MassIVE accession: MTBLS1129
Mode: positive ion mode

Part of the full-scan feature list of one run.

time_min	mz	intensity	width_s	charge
6.32	534.789	1.2e4	3	1
6.32	522.794	1.1e4	3	1
6.32	342.334	1.0e4	3	1
6.32	771.963	1.0e4	2	2
6.32	268.318	8.9e3	3	-
6.32	763.258	8.5e3	2	2
6.32	516.047	7.7e3	2	-
6.32	997.675	7.3e3	3	-
6.32	773.966	7.1e3	2	2
6.32	557.290	7.0e3	3	-
6.32	789.476	6.9e3	3	2
6.32	148.532	6.6e3	4	-
6.32	275.634	6.5e3	4	-
6.32	796.970	6.0e3	3	-
6.32	268.824	6.0e3	3	-
6.32	564.770	5.5e3	3	-
6.32	298.143	5.0e3	4	-
6.32	507.552	5.0e3	1	-
6.32	765.979	3.9e4	3	2
6.32	269.643	2.2e4	4	2
6.32	374.189	1.5e4	4	2
6.32	565.783	1.4e4	3	1
6.32	521.638	1.0e4	3	3
6.32	603.410	1.0e4	4	-
6.32	543.272	8.8e3	3	2
6.32	566.293	7.4e3	3	-
6.32	641.364	7.3e3	3	-
6.32	595.263	7.1e3	4	-
6.32	788.979	6.9e3	3	2
6.32	298.147	6.4e3	3	-
6.32	296.055	5.7e3	4	-
6.32	314.028	5.1e3	3	-
6.32	290.176	4.7e3	4	-
6.33	444.367	1.7e4	3	1
6.33	797.475	1.6e4	3	2
6.33	557.797	1.5e4	3	2
6.33	351.198	1.3e4	3	3
6.33	805.464	1.2e4	3	2
6.33	502.284	1.2e4	2	-
6.33	475.213	1.0e4	3	-
6.33	277.665	1.0e4	3	1
6.33	775.984	9.1e3	3	2
6.33	309.625	5.4e4	5	2
6.33	520.327	4.6e4	5	-
6.33	597.282	4.0e4	4	1
6.33	518.732	2.0e4	4	-
6.33	301.634	1.9e4	5	2
6.33	318.617	8.9e3	6	-
6.33	602.271	7.8e3	5	-
6.34	318.118	9.2e3	6	1
6.34	586.298	7.8e3	3	1
6.34	528.321	2.8e4	3	2
6.34	603.295	2.1e4	3	-
6.34	559.383	1.5e4	4	-
6.34	618.247	4.8e3	3	-
6.35	576.655	8.9e3	2	-
6.35	272.666	8.2e3	3	-
6.35	604.439	7.0e3	3	-
6.35	299.166	5.8e3	4	-
6.35	522.589	1.3e4	2	-
6.35	560.408	1.3e4	2	-
6.35	595.275	6.3e3	3	-
6.35	435.307	5.5e3	4	2
6.35	570.352	5.1e3	3	1
6.35	306.129	4.8e3	4	2
6.36	365.134	1.4e4	4	1
6.36	532.618	1.2e4	2	-
6.36	606.307	1.0e4	3	1
6.36	553.310	7.7e3	3	-
6.36	322.632	5.6e3	3	2
6.36	332.332	5.4e4	3	1
6.36	400.546	4.0e4	3	1
6.36	555.291	6.9e3	5	-
6.36	400.703	6.0e3	2	-
6.37	399.248	3.4e4	3	-
6.37	471.330	2.9e4	3	-
6.37	516.386	1.9e4	3	1
6.37	488.583	7.5e3	2	-
6.37	509.285	7.4e3	3	1
6.37	437.201	5.9e3	4	-
6.37	465.258	5.8e3	4	1
6.37	611.248	5.1e3	5	-
6.37	315.178	4.9e3	4	-
6.38	427.305	3.6e4	3	-
6.38	472.360	2.7e4	3	-
6.38	383.278	2.6e4	4	-
6.38	271.151	9.8e3	4	1
6.38	239.962	5.0e3	3	-
6.38	428.334	2.5e4	4	1
6.38	142.976	2.2e4	7	-
6.38	384.307	9.6e3	5	-
6.38	405.462	6.0e3	3	-
6.38	356.278	5.9e3	4	-
6.38	128.019	5.7e3	7	-
6.39	317.207	1.8e4	3	1
6.39	184.003	7.7e3	3	-
6.39	255.945	7.4e3	4	-
6.39	531.264	7.4e3	3	1
6.39	61.008	6.4e3	8	-
6.39	272.933	5.3e3	5	-
6.39	97.992	2.4e4	8	-
6.39	214.918	2.3e4	6	-
6.39	84.960	2.2e4	6	-
6.39	473.265	1.3e4	4	1
6.39	110.008	1.1e4	6	-
6.39	547.235	8.6e3	4	1
6.39	167.012	8.5e3	6	-
6.39	185.115	5.1e3	6	-
6.40	337.274	1.2e4	5	-
6.40	277.216	7.1e3	3	-
6.40	239.966	5.6e3	4	-
6.40	507.296	5.3e3	5	-
6.40	143.996	1.2e4	6	-
6.40	303.231	1.2e4	3	1
6.41	165.989	5.3e3	42	-
6.43	284.330	1.7e4	3	1
6.43	470.382	7.8e3	3	-
6.43	581.252	6.6e3	3	-
6.43	782.563	6.2e3	3	1
6.43	316.230	5.8e3	3	-
6.43	586.238	5.3e3	3	-
6.43	287.609	4.9e3	3	-
6.44	278.604	1.2e4	3	-
6.44	279.096	1.1e4	4	-
6.44	301.608	9.8e3	3	2
6.44	268.633	8.0e3	3	-
6.44	510.268	7.6e3	2	2
6.44	251.642	2.6e4	3	2
6.44	459.244	2.4e4	4	-
6.44	457.202	2.3e4	2	1
6.44	498.231	2.2e4	3	-
6.44	536.228	1.1e4	3	1
6.44	481.930	8.5e3	2	-
6.44	502.521	5.2e3	2	-
6.45	480.705	5.7e4	3	1
6.45	480.817	3.9e4	2	1
6.45	997.557	3.7e4	2	1
6.45	308.294	2.0e4	3	1
6.45	959.604	9.9e3	2	1
6.45	778.926	6.4e3	3	2
6.45	372.347	1.2e4	3	1
6.45	539.278	1.1e4	2	2
6.45	544.757	8.6e3	4	-
6.45	531.288	6.4e3	2	2
6.45	419.250	6.1e3	4	-
6.46	512.315	1.2e4	3	2
6.46	422.301	1.0e4	3	1
6.46	426.567	3.0e4	3	1
6.46	497.249	1.7e4	3	2
6.46	322.631	1.6e4	6	-
6.46	486.268	9.1e3	5	-
6.46	757.921	8.5e3	3	2
6.46	435.222	8.0e3	2	-
6.46	917.596	7.3e3	3	1
6.47	955.545	3.4e4	3	1
6.47	470.288	8.4e3	3	2
6.47	590.331	7.3e3	5	1
6.47	373.870	6.5e3	3	3
6.47	271.650	6.4e3	3	2
6.47	802.495	5.9e3	3	2
6.47	939.568	5.0e3	3	1
6.47	272.666	4.9e4	4	2
6.47	524.021	4.0e4	2	-
6.47	239.636	1.8e4	4	-
6.47	625.453	1.7e4	2	-
6.47	184.073	1.5e4	4	-
6.47	524.157	1.3e4	2	-
6.47	518.773	9.9e3	3	1
6.47	177.957	9.3e3	6	-
6.47	802.000	8.5e3	3	2
6.47	590.326	8.0e3	3	1
6.47	526.887	6.3e3	2	-
6.47	240.096	6.1e3	2	-
6.47	290.639	5.7e3	4	-
6.47	759.965	4.8e3	2	-
6.47	715.891	4.7e3	3	2
6.48	485.264	4.9e4	5	-
6.48	717.941	1.7e4	2	2
6.48	998.589	1.7e4	2	1
6.48	736.912	1.3e4	3	2
6.48	623.297	1.2e4	5	1
6.48	508.284	1.0e4	3	2
6.48	494.218	1.0e4	2	1
6.48	875.588	1.0e4	3	1
6.48	510.284	9.8e3	3	2
6.48	533.843	8.9e3	3	-
6.48	528.362	8.8e3	5	-
6.48	282.652	8.2e3	4	2
6.48	240.099	6.3e3	3	-
6.48	770.958	5.9e3	3	2
6.48	552.318	5.9e3	4	2
6.48	981.608	5.8e3	1	-
6.48	323.133	5.6e3	5	-
6.48	509.283	5.3e3	4	2
6.48	913.530	3.4e4	3	1
6.48	439.794	3.3e4	3	-
6.48	420.286	2.9e4	3	1
6.48	491.309	2.4e4	3	2
6.48	284.295	2.3e4	4	1
6.48	417.236	2.3e4	4	1
6.48	474.228	1.9e4	4	-
6.48	364.260	1.3e4	4	1
6.48	479.298	1.3e4	2	2
6.48	230.638	1.1e4	4	2
6.48	482.584	9.8e3	2	-
6.48	477.777	7.7e3	3	-
6.48	395.255	7.2e3	3	1
6.48	460.500	7.0e3	3	-
6.48	314.642	6.5e3	10	2
6.48	870.485	6.2e3	3	-
6.48	728.927	5.5e3	3	2
6.48	521.830	5.5e3	2	-
6.48	694.887	5.4e3	2	-
6.48	897.552	5.2e3	3	1
6.48	290.158	5.2e3	6	-
6.49	260.658	3.5e4	4	2
6.49	456.219	3.0e4	4	-
6.49	439.896	1.7e4	3	-
6.49	476.746	9.8e3	3	-
6.49	451.212	8.6e3	4	-
6.49	507.284	6.9e3	4	-
6.49	449.783	6.2e3	4	1
6.49	468.254	5.8e3	2	2
6.49	257.601	1.1e4	3	-
6.49	247.630	7.7e3	3	-
6.50	629.311	1.9e4	6	1
6.50	506.275	1.2e4	4	-
6.50	539.241	8.9e3	4	1
6.50	644.258	5.0e3	6	-
6.50	544.229	4.8e3	4	-
6.50	503.325	1.5e4	2	-
6.50	530.322	8.0e3	3	1
6.51	198.940	1.3e4	2	-
6.51	101.950	1.2e4	2	-
6.51	231.909	1.0e4	1	-
6.51	280.096	7.1e3	3	-
6.51	255.945	7.0e3	3	-
6.52	564.297	6.4e3	4	1
6.52	562.243	5.0e3	9	-
6.52	572.370	4.4e4	3	1
6.52	594.351	1.7e4	3	1
6.52	548.371	7.9e3	3	1
6.52	251.645	6.3e3	3	-
6.53	305.662	9.1e3	3	2
6.53	428.335	5.1e3	18	-
6.53	518.257	2.4e4	4	1
6.53	480.533	1.9e4	3	-
6.53	533.387	9.9e3	32	-
6.53	300.992	8.6e3	5	1
6.53	363.318	6.5e3	3	-
6.53	298.347	4.7e3	3	-
6.55	81.521	2.0e4	33	-
6.55	406.274	1.7e4	3	1
6.55	468.308	1.2e4	5	1
6.55	301.140	4.8e3	5	-
6.55	399.175	1.0e4	3	1
6.55	272.666	1.0e4	5	-
6.55	289.658	6.7e3	6	-
6.56	489.280	9.7e3	2	1
6.56	371.099	9.2e3	3	1
6.56	239.966	5.0e3	4	-
6.56	411.093	4.2e4	3	1
6.56	355.067	8.0e3	3	-
6.57	342.336	2.0e4	3	1
6.57	637.265	6.5e3	6	1
6.57	327.249	6.0e3	2	-
6.57	621.295	5.6e3	6	1
6.58	510.354	5.4e4	6	1
6.58	452.373	2.9e4	3	1
6.58	167.012	8.3e3	31	-
6.58	489.361	6.6e3	37	-
6.58	142.977	1.7e4	31	-
6.58	274.656	8.6e3	4	-
6.58	326.378	7.7e3	3	-
6.59	512.308	4.9e3	3	2
6.62	440.409	1.1e4	3	1
6.62	464.703	2.7e4	3	-
6.62	414.357	2.0e4	3	1
6.62	292.300	1.5e4	4	1
6.62	483.287	1.4e4	3	2
6.62	482.234	1.2e4	4	-
6.62	464.814	1.1e4	2	-
6.62	441.206	7.6e3	4	1
6.62	565.253	7.0e3	4	1
6.62	310.309	6.0e3	4	1
6.62	244.149	5.0e3	4	-
6.63	443.247	1.1e4	5	-
6.63	520.232	6.4e3	4	1
6.63	446.305	4.8e3	3	-
6.63	530.359	3.3e4	3	1
6.63	273.667	2.7e4	3	-
6.63	243.644	1.2e4	4	2
6.63	270.609	9.3e3	4	-
6.64	528.340	7.8e3	3	-
6.64	780.510	6.1e3	3	1
6.64	293.662	3.6e4	3	2
6.64	507.362	9.9e3	3	-
6.64	525.309	7.1e3	3	2
6.65	272.659	8.3e3	4	-
6.65	253.633	1.3e4	3	2
6.65	463.211	5.4e3	3	-
6.66	450.294	1.5e4	4	1
6.66	490.288	1.2e4	3	1
6.66	309.278	5.9e3	3	-
6.67	736.481	8.1e3	4	-
6.67	375.251	6.2e3	3	-
6.68	274.656	4.2e4	3	2
6.68	594.309	9.7e3	3	1
6.68	316.632	4.8e3	3	-
6.68	510.586	1.1e4	2	-
6.68	283.661	6.1e3	3	-
6.68	766.532	5.1e3	3	1
6.69	692.456	7.4e3	4	1
6.70	151.096	1.0e4	3	-
6.70	722.502	7.1e3	4	1
6.71	305.269	4.9e4	3	1
6.71	371.276	4.3e4	3	1
6.71	350.325	2.7e4	3	1
6.71	349.295	2.7e4	3	-
6.71	343.224	7.7e3	3	-
6.71	394.352	6.0e3	3	1
6.72	464.531	4.0e4	3	1
6.72	464.703	5.3e3	3	-
6.73	228.233	1.7e4	3	-
6.73	678.477	9.3e3	4	1
6.74	245.635	9.7e3	4	2
6.74	474.294	8.7e3	5	1
6.74	648.431	6.6e3	4	1
6.74	273.667	6.2e3	4	-
6.74	506.358	1.3e4	4	1
6.74	426.357	5.0e3	4	-
6.75	634.450	1.2e4	4	1
6.77	604.402	5.5e3	4	1
6.77	590.425	1.3e4	4	1
6.77	128.019	5.4e3	31	-
6.78	494.324	1.5e4	4	-
6.78	184.003	6.9e3	30	-
6.79	491.328	1.4e4	3	1
6.79	546.398	1.3e4	4	1
6.79	255.945	6.4e3	17	-
6.79	677.336	6.1e3	3	1
6.79	112.978	8.5e3	31	-
6.80	536.371	2.6e4	4	-
6.80	512.305	6.4e3	2	1
6.80	394.270	7.7e3	3	1
6.80	534.391	6.8e3	3	1
6.80	560.382	5.1e3	4	1
6.80	287.662	5.0e3	4	-
6.81	502.374	7.9e3	4	1
6.81	143.996	1.1e4	30	-
6.82	110.008	1.1e4	30	-
6.82	644.377	6.0e3	4	1
6.83	463.302	6.0e3	5	-
6.83	419.275	6.6e3	5	1
6.84	360.362	1.9e4	3	1
6.84	375.249	6.5e3	8	1
6.84	523.234	5.1e3	7	-
6.85	313.276	7.6e3	3	1
6.85	507.268	5.2e3	6	-
6.85	428.584	2.7e4	3	1
6.85	474.294	2.1e4	3	1
6.85	245.635	1.7e4	3	2
6.85	452.528	8.6e3	2	-
6.85	447.216	7.7e3	3	1
6.86	450.354	1.6e4	3	1
6.86	574.388	7.8e3	3	1
6.86	313.272	7.5e3	7	1
6.86	324.290	6.9e3	3	1
6.86	346.270	6.1e3	3	1
6.87	496.376	7.5e3	2	-
6.87	494.362	7.3e3	2	1
6.87	125.087	6.4e3	3	-
6.88	480.307	5.8e3	4	1
6.88	504.303	2.9e4	3	1
6.88	520.271	1.3e4	3	-
6.89	504.307	3.0e4	3	1
6.89	260.641	2.3e4	3	-
6.89	477.230	7.7e3	3	-
6.89	330.244	4.8e3	4	-
6.90	546.354	4.4e4	3	1
6.91	104.106	3.3e4	4	1
6.91	490.329	1.0e4	4	1
6.91	608.322	8.8e3	3	1
6.91	524.607	6.4e3	2	-
6.91	281.662	3.2e4	3	2
6.92	312.362	8.5e3	3	-
6.93	229.139	4.8e3	15	-
6.94	400.378	1.1e4	3	1
6.94	255.942	5.3e3	6	-
6.95	239.969	4.8e3	2	-
6.96	478.329	1.1e4	3	1
6.96	225.911	9.1e3	29	-
6.96	185.115	6.9e3	30	-
6.96	625.390	5.1e3	16	-
6.97	115.963	7.5e3	33	-
6.98	413.271	4.7e3	3	-
6.98	184.984	7.0e3	30	-
6.98	526.314	5.5e3	2	-
6.99	508.338	5.7e3	3	1
7.00	285.241	1.3e4	3	1
